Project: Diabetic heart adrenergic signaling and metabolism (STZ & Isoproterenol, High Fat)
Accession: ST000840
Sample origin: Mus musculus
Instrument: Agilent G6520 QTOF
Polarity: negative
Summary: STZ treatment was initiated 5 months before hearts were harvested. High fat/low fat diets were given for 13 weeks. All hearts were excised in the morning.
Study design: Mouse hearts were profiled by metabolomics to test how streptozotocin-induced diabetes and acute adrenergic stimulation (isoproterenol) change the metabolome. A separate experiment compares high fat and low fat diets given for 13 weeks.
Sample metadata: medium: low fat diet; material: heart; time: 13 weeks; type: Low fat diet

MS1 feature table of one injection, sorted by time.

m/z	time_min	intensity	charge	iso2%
347.885	9.81	1.1e3	-	-
335.929	9.81	1.0e3	-	-
792.540	9.81	9.0e2	-	-
116.964	9.83	3.2e3	-	-
967.532	9.83	3.0e3	-	-
294.897	9.83	2.6e3	-	-
286.886	9.83	2.5e3	-	-
164.975	9.83	1.8e3	-	-
327.915	9.83	1.5e3	-	-
346.842	9.83	8.8e2	-	-
385.871	9.83	8.2e2	-	-
161.990	9.85	2.2e3	-	-
546.272	9.85	1.6e3	1	-
246.974	9.85	1.5e3	-	-
334.890	9.85	1.3e3	-	-
270.939	9.85	1.1e3	-	-
82.026	9.85	1.1e3	-	-
406.149	9.85	8.4e2	-	-
180.923	9.86	3.3e3	-	-
248.890	9.86	1.9e3	-	-
231.976	9.86	1.7e3	-	-
198.959	9.86	1.5e3	-	-
208.018	9.86	1.3e3	-	-
544.258	9.86	1.3e3	-	-
261.128	9.86	1.2e3	-	-
957.576	9.86	1.1e3	-	-
222.928	9.86	9.5e2	-	-
621.290	9.86	9.1e2	-	-
118.970	9.86	8.9e2	-	-
166.006	9.88	1.3e3	-	-
231.979	9.88	1.3e3	-	-
142.016	9.88	9.8e2	-	-
231.060	9.88	9.8e2	-	-
204.908	9.88	9.4e2	-	-
251.025	9.88	9.2e2	-	-
74.023	9.90	1.6e3	-	-
258.988	9.90	1.2e3	-	-
329.921	9.90	1.0e3	-	-
802.546	9.90	8.1e2	-	-
176.979	9.91	2.5e3	-	-
325.101	9.91	2.4e3	-	-
344.843	9.91	1.1e3	-	-
896.579	9.91	9.6e2	-	-
247.042	9.91	9.0e2	-	-
186.033	9.91	8.3e2	-	-
289.929	9.93	1.5e3	-	-
421.222	9.93	1.3e3	-	-
306.848	9.93	1.3e3	-	-
205.008	9.93	1.1e3	-	-
249.036	9.93	9.5e2	-	-
458.817	9.93	8.9e2	-	-
574.485	9.93	8.4e2	-	-
886.798	9.93	7.9e2	-	-
278.039	9.95	9.9e2	-	-
213.045	9.95	8.8e2	-	-
395.899	9.95	7.9e2	-	-
258.986	9.98	1.6e3	-	-
181.002	9.98	1.5e3	-	-
223.964	9.98	8.0e2	-	-
298.978	9.98	7.8e2	-	-
240.877	10.00	1.5e3	-	-
193.026	10.00	1.1e3	-	-
316.945	10.00	1.1e3	-	-
211.079	10.00	7.7e2	-	-
177.040	10.01	1.0e3	-	-
270.937	10.01	9.3e2	-	-
846.477	10.01	8.6e2	-	-
238.880	10.03	2.2e3	-	-
200.885	10.03	1.9e3	-	-
193.021	10.03	1.1e3	-	-
285.091	10.03	9.8e2	-	-
298.833	10.03	8.5e2	-	-
216.032	10.03	8.0e2	-	-
189.000	10.05	3.6e3	-	-
210.983	10.05	1.5e3	-	-
592.854	10.05	8.6e2	-	-
233.999	10.06	1.2e3	-	-
95.023	10.06	8.6e2	-	-
198.888	10.08	3.1e3	-	-
190.998	10.08	1.2e3	-	-
362.811	10.08	8.3e2	-	-
301.054	10.09	8.8e2	-	-
114.018	10.11	3.1e3	-	-
248.967	10.11	1.3e3	-	-
314.803	10.11	1.1e3	-	-
1185.712	10.11	1.1e3	-	-
260.840	10.11	1.0e3	-	-
1001.454	10.11	7.9e2	-	-
258.843	10.13	2.4e3	-	-
235.031	10.13	1.4e3	-	-
777.543	10.13	9.8e2	-	-
519.102	10.16	1.3e3	-	-
316.800	10.16	1.3e3	-	-
658.558	10.16	1.1e3	-	-
152.934	10.16	9.3e2	-	-
269.972	10.16	8.1e2	-	-
256.846	10.18	2.8e3	-	-
137.033	10.18	1.1e3	-	-
126.003	10.18	1.1e3	-	-
252.826	10.18	8.9e2	-	-
